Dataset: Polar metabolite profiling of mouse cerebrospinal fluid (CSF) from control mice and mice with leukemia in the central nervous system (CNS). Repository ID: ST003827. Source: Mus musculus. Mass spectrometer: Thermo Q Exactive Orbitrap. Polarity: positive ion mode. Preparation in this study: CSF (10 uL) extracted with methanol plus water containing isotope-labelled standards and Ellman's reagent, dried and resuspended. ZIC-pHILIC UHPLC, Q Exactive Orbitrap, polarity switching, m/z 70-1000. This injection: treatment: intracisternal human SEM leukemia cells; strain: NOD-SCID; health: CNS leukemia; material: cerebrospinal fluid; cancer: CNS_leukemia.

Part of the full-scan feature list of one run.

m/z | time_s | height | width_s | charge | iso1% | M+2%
271.044 | 729 | 1.9e5 | 14 | - | - | -
432.075 | 729 | 1.7e5 | 19 | - | - | -
334.112 | 729 | 1.7e5 | 24 | - | - | -
289.054 | 729 | 1.5e5 | 23 | - | - | -
297.056 | 731 | 2.4e6 | 15 | 1 | 18 | 15
191.139 | 731 | 1.4e6 | 16 | - | - | -
256.029 | 731 | 1.4e6 | 13 | 1 | 15 | 17
353.996 | 731 | 6.6e5 | 11 | - | - | -
144.138 | 731 | 6.6e5 | 467 | - | - | -
279.070 | 731 | 2.2e5 | 11 | - | - | -
499.070 | 731 | 2.2e5 | 31 | - | - | -
312.970 | 731 | 2.1e5 | 10 | - | - | -
210.060 | 731 | 1.9e5 | 8 | - | - | -
336.055 | 731 | 1.8e5 | 26 | - | - | -
110.060 | 731 | 1.3e5 | 131 | - | - | -
341.126 | 731 | 1.3e5 | 14 | - | - | -
240.070 | 733 | 1.3e5 | 6 | - | - | -
132.076 | 734 | 2.0e6 | 6 | - | - | -
231.097 | 734 | 1.2e6 | 6 | - | - | -
249.107 | 734 | 5.7e5 | 13 | - | - | -
382.097 | 734 | 3.9e5 | 19 | - | - | -
268.102 | 734 | 3.4e5 | 13 | - | - | -
142.938 | 734 | 2.7e5 | 16 | - | - | -
151.625 | 734 | 2.7e5 | 29 | - | - | -
215.016 | 734 | 2.7e5 | 6 | - | - | -
379.133 | 734 | 2.4e5 | 15 | - | - | -
164.081 | 734 | 1.5e5 | 63 | - | - | -
380.081 | 734 | 1.4e5 | 32 | - | - | -
244.128 | 734 | 1.4e5 | 60 | - | - | -
181.096 | 734 | 1.3e5 | 113 | - | - | -
470.112 | 734 | 1.3e5 | 15 | - | - | -
323.079 | 734 | 1.2e5 | 8 | - | - | -
357.248 | 736 | 4.7e5 | 21 | - | - | -
295.058 | 736 | 3.3e5 | 11 | - | - | -
440.102 | 736 | 1.6e5 | 68 | - | - | -
172.108 | 736 | 1.6e5 | 53 | - | - | -
206.083 | 736 | 1.5e5 | 91 | - | - | -
218.149 | 736 | 1.5e5 | 15 | - | - | -
371.060 | 736 | 1.3e5 | 60 | - | - | -
496.128 | 737 | 1.6e5 | 19 | - | - | -
